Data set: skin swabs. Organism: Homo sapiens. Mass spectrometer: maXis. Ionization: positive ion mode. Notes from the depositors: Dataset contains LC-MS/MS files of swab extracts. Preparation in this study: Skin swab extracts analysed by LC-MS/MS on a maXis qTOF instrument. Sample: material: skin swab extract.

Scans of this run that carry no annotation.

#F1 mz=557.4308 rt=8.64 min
(115.105) 5
(117.090) 2
(161.115) 4
(169.192) 2
(173.148) 5
(175.131) 7
(191.125) 3
(229.962) 2
(254.088) 4
(257.231) 4
(265.170) 3
(269.257) 3
(277.140) 6
(292.211) 3
(293.242) 4
(319.239) 4
(350.026) 4
(417.243) 4
(425.344) 3
(441.230) 4
(441.265) 3
(474.366) 3
(505.308) 4
(517.378) 3
(518.399) 2
(522.978) 2
(537.454) 3
(538.357) 4
(539.357) 3
(539.415) 4
(553.643) 2
(554.465) 6
(554.639) 7
(555.408) 2
(557.432) 100

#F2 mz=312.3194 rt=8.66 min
(85.099) 7
(93.072) 6
(99.120) 4
(155.179) 7
(205.079) 5
(229.116) 3
(310.215) 4
(310.308) 4
(312.322) 100

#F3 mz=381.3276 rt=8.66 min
(98.983) 5
(145.105) 7
(145.131) 2
(209.040) 5
(228.120) 3
(287.240) 4
(293.133) 2
(297.247) 3
(300.016) 4
(301.144) 4
(341.309) 4
(341.974) 3
(381.333) 100

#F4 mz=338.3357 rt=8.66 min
(100.073) 8
(107.088) 6
(128.109) 7
(165.870) 4
(177.163) 8
(212.200) 8
(219.202) 7
(223.204) 8
(226.221) 8
(249.943) 7
(251.239) 5
(282.272) 5
(296.298) 5
(296.971) 5
(297.150) 5
(303.305) 11
(318.886) 7
(321.312) 9
(322.317) 7
(338.340) 100

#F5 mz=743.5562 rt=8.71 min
(90.062) 3
(115.074) 7
(117.090) 8
(127.146) 11
(163.111) 5
(175.105) 4
(175.130) 6
(177.128) 7
(178.129) 3
(191.143) 5
(193.120) 19
(194.128) 3
(209.116) 4
(221.141) 3
(233.175) 4
(251.162) 5
(252.168) 3
(261.219) 100
(262.224) 11
(277.042) 4
(291.210) 6
(301.248) 8
(309.207) 9
(310.210) 7
(319.262) 56
(319.339) 3
(320.271) 11
(377.305) 6
(418.345) 3
(493.380) 7
(494.396) 5
(551.426) 3
(567.370) 3
(627.471) 3
(742.001) 6
(743.555) 28

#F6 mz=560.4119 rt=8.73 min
(99.080) 6
(101.096) 24
(115.077) 10
(115.112) 73
(116.119) 6
(117.091) 86
(118.100) 17
(135.104) 6
(159.134) 13
(159.157) 8
(173.152) 100
(174.155) 24
(175.133) 48
(176.137) 8
(185.128) 8
(228.118) 10
(233.171) 35
(249.108) 6
(276.224) 10
(291.216) 24
(297.283) 6
(299.290) 7
(299.999) 7
(319.197) 6
(320.014) 6
(349.268) 9
(366.095) 8
(367.262) 7
(392.033) 6
(407.301) 12
(425.347) 6
(465.346) 6
(497.337) 6
(544.469) 7
(557.427) 33
(558.438) 6

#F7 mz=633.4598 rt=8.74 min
(171.065) 1
(200.098) 1
(212.141) 1
(215.086) 1
(228.121) 3
(230.115) 1
(233.175) 1
(243.116) 2
(278.209) 1
(287.147) 1
(294.214) 1
(329.185) 1
(333.218) 1
(344.038) 1
(365.250) 1
(375.232) 1
(382.188) 1
(407.192) 1
(422.221) 1
(425.990) 1
(429.296) 1
(438.792) 1
(447.269) 1
(507.339) 1
(508.357) 1
(518.095) 1
(542.920) 1
(547.366) 1
(567.353) 1
(588.902) 1
(616.570) 1
(630.488) 1
(630.671) 1
(631.484) 1
(633.467) 100

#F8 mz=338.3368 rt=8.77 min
(83.084) 16
(99.080) 12
(109.083) 14
(150.131) 15
(170.155) 8
(185.884) 11
(196.860) 8
(198.191) 13
(212.204) 7
(240.267) 13
(244.017) 11
(254.240) 8
(304.302) 8
(321.311) 22
(322.318) 15
(338.341) 100

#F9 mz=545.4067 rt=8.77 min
(103.074) 4
(227.199) 3
(228.122) 5
(233.014) 2
(291.284) 2
(294.302) 1
(296.339) 2
(298.341) 4
(310.311) 1
(344.031) 2
(347.180) 1
(362.318) 2
(383.274) 1
(418.113) 2
(418.284) 1
(419.278) 3
(420.276) 3
(440.968) 3
(447.288) 1
(456.346) 2
(501.371) 2
(509.365) 2
(526.207) 2
(542.468) 2
(542.564) 21
(542.659) 2
(543.331) 4
(543.356) 4
(543.561) 22
(545.414) 100

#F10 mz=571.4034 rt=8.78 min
(81.032) 61
(82.946) 21
(92.057) 39
(101.093) 34
(115.111) 100
(116.115) 24
(117.088) 25
(121.064) 34
(135.110) 21
(139.070) 22
(173.156) 45
(199.104) 30
(228.114) 45
(231.193) 30
(232.195) 22
(233.177) 28
(242.841) 23
(244.837) 22
(268.875) 31
(289.206) 30
(313.201) 31
(315.176) 43
(317.239) 33
(347.295) 31
(348.299) 39
(362.310) 28
(369.041) 32
(417.202) 22
(423.434) 35
(448.349) 23
(511.891) 33
(530.992) 23
(545.365) 23
(568.898) 35
(569.433) 77
(569.480) 34

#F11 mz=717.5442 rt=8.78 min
(165.099) 9
(188.136) 6
(197.109) 6
(228.122) 36
(247.194) 5
(267.110) 8
(275.234) 10
(286.072) 5
(287.145) 8
(291.155) 5
(332.244) 10
(338.227) 6
(344.031) 6
(347.163) 6
(377.167) 5
(394.401) 12
(399.269) 6
(475.292) 6
(513.336) 8
(513.378) 5
(513.956) 6
(566.882) 6
(573.406) 5
(633.947) 5
(634.438) 6
(672.850) 5
(682.742) 6
(682.894) 6
(688.446) 6
(714.003) 8
(714.175) 8
(714.496) 8
(715.524) 26
(715.633) 6
(715.980) 6
(717.544) 100

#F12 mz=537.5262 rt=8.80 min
(228.119) 8
(281.292) 22
(282.276) 100
(283.280) 26
(299.302) 23
(300.307) 6
(318.800) 4
(537.532) 67

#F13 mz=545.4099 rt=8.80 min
(115.074) 5
(197.227) 6
(199.167) 4
(213.117) 3
(226.103) 4
(227.199) 5
(228.119) 10
(228.205) 4
(238.098) 3
(241.139) 3
(245.087) 6
(262.933) 4
(265.162) 3
(290.282) 4
(293.140) 5
(294.320) 5
(298.347) 8
(310.022) 3
(322.016) 3
(338.057) 4
(338.154) 3
(341.171) 2
(349.122) 3
(350.306) 5
(376.214) 4
(408.955) 3
(450.877) 2
(473.308) 2
(487.994) 3
(509.504) 4
(515.818) 3
(542.562) 34
(543.116) 3
(543.564) 35
(545.416) 100

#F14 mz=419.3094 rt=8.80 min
(95.085) 12
(127.150) 60
(132.109) 11
(135.077) 17
(149.021) 100
(159.081) 17
(203.061) 12
(212.144) 33
(215.089) 15
(228.119) 26
(231.890) 5
(232.130) 6
(275.164) 22
(275.197) 11
(293.183) 21
(301.996) 10
(419.310) 12

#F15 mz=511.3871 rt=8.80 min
(98.983) 3
(118.082) 4
(167.141) 5
(171.143) 3
(201.067) 2
(228.118) 19
(229.127) 4
(230.867) 1
(254.244) 4
(276.022) 3
(283.274) 2
(286.078) 2
(290.792) 3
(300.815) 4
(305.849) 1
(315.280) 2
(318.803) 2
(322.948) 3
(342.348) 4
(342.784) 3
(348.015) 5
(406.006) 3
(505.446) 5
(505.841) 2
(507.227) 2
(508.577) 34
(509.435) 2
(509.581) 9
(511.394) 100

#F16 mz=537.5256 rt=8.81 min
(281.294) 17
(282.278) 100
(283.279) 27
(299.303) 25
(300.310) 7

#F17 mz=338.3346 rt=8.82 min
(97.099) 15
(109.098) 15
(128.110) 10
(140.050) 11
(142.123) 24
(186.022) 3
(219.205) 8
(242.855) 13
(268.264) 19
(272.059) 8
(279.269) 16
(280.057) 5
(283.152) 18
(303.298) 9
(303.324) 11
(304.107) 15
(308.898) 8
(320.185) 17
(321.316) 31
(338.337) 100

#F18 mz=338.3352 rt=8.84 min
(96.091) 19
(98.104) 5
(111.111) 4
(121.097) 11
(135.118) 17
(181.144) 11
(198.184) 32
(242.167) 9
(296.321) 9
(298.035) 9
(300.034) 9
(304.306) 19
(321.330) 19
(338.337) 100

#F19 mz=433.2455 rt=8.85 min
(80.949) 4
(95.050) 9
(149.021) 9
(178.993) 5
(179.994) 8
(183.003) 6
(194.999) 6
(199.051) 7
(228.121) 100
(228.199) 9
(229.122) 13
(264.871) 5
(348.017) 3
(372.023) 6
(388.815) 5
(391.978) 4
(431.274) 4
(431.301) 5
(431.342) 5

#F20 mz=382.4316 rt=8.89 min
(97.103) 52
(106.020) 38
(185.000) 33
(285.292) 32
(302.025) 33
(343.932) 17
(352.998) 20
(380.411) 100

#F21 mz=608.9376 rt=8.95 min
(115.118) 29
(173.151) 55
(197.109) 20
(217.112) 34
(227.249) 22
(228.116) 100
(231.196) 21
(241.252) 36
(243.168) 21
(247.087) 21
(251.182) 16
(278.892) 16
(286.077) 16
(289.235) 21
(300.034) 19
(347.284) 30
(369.269) 24
(371.249) 20
(373.016) 18
(387.265) 16
(432.891) 17
(463.335) 20
(545.361) 16
(550.639) 24
(551.643) 27
(575.361) 20
(581.554) 22
(606.702) 15

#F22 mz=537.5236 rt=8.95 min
(113.132) 9
(175.142) 5
(188.124) 6
(219.172) 11
(228.123) 10
(233.173) 6
(253.037) 13
(254.042) 6
(254.233) 4
(273.799) 9
(281.289) 9
(282.275) 100
(283.277) 17
(284.060) 11
(284.286) 5
(296.328) 5
(298.341) 6
(299.308) 17
(300.311) 14
(309.102) 10
(310.311) 5
(327.329) 5
(335.798) 6
(363.788) 6
(365.068) 6
(383.335) 6
(426.790) 6
(436.020) 5
(471.798) 6
(476.486) 4
(485.369) 7
(489.804) 5
(494.318) 5
(494.340) 4
(518.312) 7
(535.359) 9

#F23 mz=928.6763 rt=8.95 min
(80.023) 14
(227.203) 100
(228.109) 23
(266.995) 18
(281.250) 15
(321.105) 22
(353.207) 13
(358.020) 14
(371.091) 14
(425.303) 13
(447.116) 12
(448.989) 19
(460.772) 19
(470.411) 14
(532.354) 15
(579.760) 15
(678.637) 12
(725.359) 14
(752.986) 14
(757.263) 13
(757.454) 15
(789.856) 17
(815.045) 25
(815.562) 20
(860.593) 17
(867.659) 17
(882.489) 15
(885.520) 16
(890.665) 17
(906.744) 14
(924.015) 14
(924.681) 17
(925.642) 26
(926.320) 14
(926.799) 13
(928.686) 28

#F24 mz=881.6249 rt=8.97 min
(117.091) 2
(175.138) 3
(188.138) 4
(227.198) 30
(228.119) 3
(228.197) 4
(293.201) 3
(334.990) 2
(351.025) 3
(453.389) 3
(476.334) 2
(504.318) 2
(506.378) 3
(563.398) 3
(574.506) 3
(575.373) 2
(603.413) 2
(641.935) 2
(661.443) 3
(673.471) 4
(676.457) 3
(684.024) 12
(713.983) 2
(772.495) 2
(781.569) 2
(795.515) 5
(823.625) 5
(827.880) 3
(833.214) 3
(877.599) 3
(877.655) 2
(878.295) 2
(878.669) 5
(879.583) 4
(879.677) 3
(881.632) 100

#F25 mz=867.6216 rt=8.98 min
(185.188) 12
(208.891) 15
(227.200) 100
(228.122) 16
(228.199) 11
(233.176) 13
(254.245) 9
(271.228) 9
(272.133) 9
(298.347) 8
(313.064) 13
(316.178) 10
(369.049) 9
(393.110) 8
(536.365) 13
(543.283) 8
(545.355) 9
(550.642) 12
(560.355) 11
(565.550) 8
(591.541) 12
(611.433) 9
(653.939) 8
(661.448) 8
(719.520) 7
(756.475) 8
(795.553) 13
(855.545) 8
(863.236) 12
(863.587) 19
(863.629) 8
(864.580) 32
(864.644) 13
(865.588) 42
(865.746) 8
(867.619) 15

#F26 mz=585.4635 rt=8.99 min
(140.084) 2
(148.078) 2
(150.090) 1
(175.128) 1
(200.139) 2
(206.135) 2
(206.252) 1
(217.069) 2
(223.888) 2
(228.114) 4
(282.282) 2
(286.080) 2
(300.967) 2
(338.982) 2
(343.365) 1
(344.760) 1
(392.802) 1
(460.988) 2
(503.938) 1
(523.593) 1
(537.474) 1
(538.553) 2
(542.478) 2
(547.425) 2
(568.457) 2
(568.503) 1
(582.447) 1
(582.468) 2
(582.626) 1
(583.049) 1
(583.432) 2
(583.619) 5
(583.899) 3
(585.467) 100

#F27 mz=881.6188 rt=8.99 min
(119.049) 23
(174.127) 25
(198.987) 21
(227.179) 26
(227.199) 68
(228.121) 40
(228.200) 15
(252.983) 15
(285.229) 25
(371.102) 15
(388.294) 17
(427.164) 17
(433.257) 19
(445.272) 42
(447.002) 20
(452.852) 17
(551.495) 19
(655.487) 17
(673.970) 18
(676.453) 28
(678.032) 24
(717.389) 15
(721.535) 20
(782.013) 20
(799.564) 16
(808.204) 25
(823.626) 21
(844.077) 23
(853.560) 16
(877.682) 57
(878.071) 30
(878.675) 100
(878.934) 20
(879.589) 42
(879.653) 51
(879.749) 33

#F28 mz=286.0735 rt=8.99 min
(80.947) 5
(156.986) 6
(157.951) 7
(177.888) 6
(226.186) 4
(228.120) 100
(229.122) 17
(245.886) 5
(250.976) 5
(262.952) 3
(284.294) 17
(284.330) 20
(286.076) 5

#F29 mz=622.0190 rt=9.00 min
(115.104) 9
(117.089) 6
(173.180) 8
(223.927) 10
(228.112) 15
(229.118) 12
(248.910) 12
(250.973) 9
(255.058) 11
(274.927) 6
(301.219) 14
(309.953) 9
(343.083) 6
(370.991) 8
(374.969) 9
(385.198) 7
(391.229) 10
(393.975) 14
(411.970) 18
(413.776) 8
(416.020) 6
(417.112) 8
(475.986) 6
(477.977) 11
(479.373) 6
(535.332) 6
(539.997) 12
(540.067) 7
(563.376) 7
(601.378) 10
(603.070) 15
(618.426) 11
(618.939) 16
(619.429) 19
(620.381) 6
(622.025) 100

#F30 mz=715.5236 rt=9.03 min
(117.098) 6
(228.120) 25
(233.171) 13
(243.969) 4
(299.015) 6
(359.159) 5
(360.204) 5
(374.227) 6
(391.032) 3
(397.006) 4
(402.241) 5
(417.231) 5
(429.307) 5
(465.933) 3
(475.293) 5
(481.917) 4
(496.201) 4
(499.286) 4
(511.069) 4
(512.995) 5
(513.952) 6
(551.050) 5
(556.299) 3
(575.451) 5
(655.488) 8
(667.471) 4
(683.978) 7
(684.394) 4
(684.436) 3
(712.465) 7
(712.580) 4
(713.497) 16
(713.592) 5
(713.991) 17
(715.530) 100

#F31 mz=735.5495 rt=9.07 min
(113.131) 4
(154.005) 5
(227.200) 100
(228.112) 3
(228.202) 5
(271.223) 4
(287.114) 5
(315.251) 3
(319.177) 3
(329.191) 3
(333.728) 3
(379.983) 4
(433.305) 4
(454.376) 4
(485.342) 3
(593.323) 3
(641.467) 4
(679.504) 3
(731.540) 5
(731.594) 3
(732.494) 4
(732.573) 16
(733.525) 16
(733.583) 7
(735.545) 11

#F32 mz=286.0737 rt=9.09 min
(80.944) 6
(80.960) 5
(125.083) 4
(126.970) 9
(221.997) 3
(226.215) 4
(228.121) 100
(229.128) 15
(270.045) 4
(280.900) 5
(284.298) 3
(284.327) 18
(286.076) 5

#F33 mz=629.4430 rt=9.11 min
(101.094) 5
(115.111) 28
(117.091) 25
(131.104) 4
(173.154) 48
(174.157) 9
(175.131) 20
(175.160) 5
(185.135) 7
(214.152) 10
(223.883) 5
(231.192) 14
(233.177) 9
(243.181) 6
(277.258) 6
(291.212) 7
(301.210) 9
(301.717) 4
(347.282) 11
(349.289) 5
(371.236) 13
(388.275) 8
(429.283) 10
(445.314) 5
(473.362) 5
(485.334) 6
(486.342) 5
(487.323) 5
(543.380) 7
(544.377) 4
(561.388) 8
(619.439) 5
(627.481) 100

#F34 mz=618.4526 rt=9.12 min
(99.077) 10
(101.097) 43
(115.110) 79
(116.116) 9
(117.088) 22
(117.125) 14
(118.096) 8
(119.100) 13
(166.123) 14
(173.149) 65
(174.153) 11
(175.131) 100
(206.137) 12
(228.119) 25
(232.200) 11
(232.963) 9
(233.171) 53
(249.193) 12
(269.180) 10
(290.929) 9
(291.208) 12
(291.232) 9
(292.222) 16
(326.323) 11
(349.250) 28
(367.250) 12
(379.076) 8
(381.018) 13
(407.290) 11
(408.299) 8
(412.985) 8
(417.153) 9
(455.984) 9
(456.143) 9
(477.988) 9
(599.428) 10

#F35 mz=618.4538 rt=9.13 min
(99.078) 12
(115.072) 13
(115.113) 100
(117.090) 74
(118.099) 19
(125.084) 21
(141.129) 13
(173.153) 75
(175.131) 81
(176.146) 15
(199.175) 14
(228.105) 15
(229.114) 17
(231.196) 35
(232.195) 16
(233.173) 83
(243.940) 18
(245.065) 19
(254.199) 17
(274.246) 12
(283.154) 12
(288.092) 13
(290.898) 14
(290.929) 14
(291.216) 49
(328.093) 15
(350.267) 12
(353.299) 13
(367.272) 14
(407.293) 15
(407.391) 16
(539.986) 15
(559.519) 16
(573.346) 12
(575.892) 12
(616.332) 19

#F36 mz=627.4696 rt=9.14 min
(81.032) 17
(91.056) 13
(101.094) 17
(115.109) 35
(117.092) 32
(122.092) 13
(133.085) 12
(173.103) 14
(173.149) 68
(175.129) 9
(206.139) 12
(214.152) 40
(228.120) 52
(264.192) 9
(269.720) 20
(272.190) 21
(273.698) 18
(314.187) 11
(315.083) 9
(341.010) 11
(348.281) 14
(350.033) 13
(371.235) 22
(405.324) 13
(429.282) 17
(457.120) 11
(488.331) 10
(509.383) 9
(535.512) 11
(561.395) 11
(601.420) 11
(613.483) 11
(624.416) 11
(625.434) 36
(625.509) 12
(627.478) 100

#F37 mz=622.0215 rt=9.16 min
(99.112) 35
(131.074) 37
(136.084) 26
(146.864) 29
(173.150) 77
(175.121) 34
(195.015) 25
(197.221) 29
(206.081) 26
(227.203) 27
(227.231) 28
(228.119) 73
(229.919) 33
(233.164) 32
(248.910) 26
(288.934) 23
(295.283) 31
(301.896) 29
(313.305) 27
(314.318) 31
(328.326) 29
(367.270) 41
(393.969) 38
(434.949) 24
(453.353) 34
(455.980) 27
(475.978) 22
(477.986) 29
(557.527) 33
(578.474) 30
(585.273) 22
(601.291) 29
(618.966) 36
(619.435) 43
(620.426) 100
(620.513) 22

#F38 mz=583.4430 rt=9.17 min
(99.114) 46
(117.957) 40
(166.096) 38
(228.108) 42
(264.271) 32
(265.271) 58
(282.268) 50
(283.273) 30
(300.292) 59
(301.277) 36
(323.196) 37
(389.244) 25
(423.735) 39
(427.364) 20
(430.283) 15
(511.330) 24
(521.972) 18
(522.591) 15
(537.534) 24
(544.509) 14
(562.527) 38
(563.487) 27
(563.523) 40
(579.656) 52
(580.532) 100
(580.666) 31
(580.968) 15
(581.196) 5
(581.412) 9
(581.488) 21
(581.529) 45
(581.801) 23
(581.906) 21

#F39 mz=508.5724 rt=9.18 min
(80.947) 8
(95.087) 8
(228.103) 11
(228.128) 7
(247.033) 7
(279.192) 6
(279.243) 5
(284.285) 16
(284.329) 9
(296.328) 8
(299.094) 8
(303.071) 5
(321.013) 7
(323.235) 9
(373.177) 7
(377.799) 7
(392.028) 3
(408.790) 6
(449.350) 6
(468.836) 6
(468.972) 6
(469.326) 7
(471.335) 9
(481.262) 12
(489.961) 3
(506.425) 6
(508.575) 100

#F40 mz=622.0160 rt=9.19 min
(159.134) 11
(197.229) 12
(212.866) 6
(212.913) 7
(228.121) 52
(229.124) 13
(229.205) 10
(229.926) 7
(233.178) 12
(250.911) 10
(255.265) 12
(256.234) 11
(274.924) 9
(282.269) 9
(313.306) 22
(320.014) 6
(322.016) 9
(330.902) 6
(331.951) 13
(352.941) 9
(371.340) 12
(399.267) 7
(399.942) 6
(411.978) 7
(421.317) 6
(425.315) 7
(508.947) 7
(539.963) 11
(540.003) 7
(561.335) 6
(588.225) 12
(588.413) 6
(619.455) 14
(619.526) 12
(620.430) 15
(622.025) 100
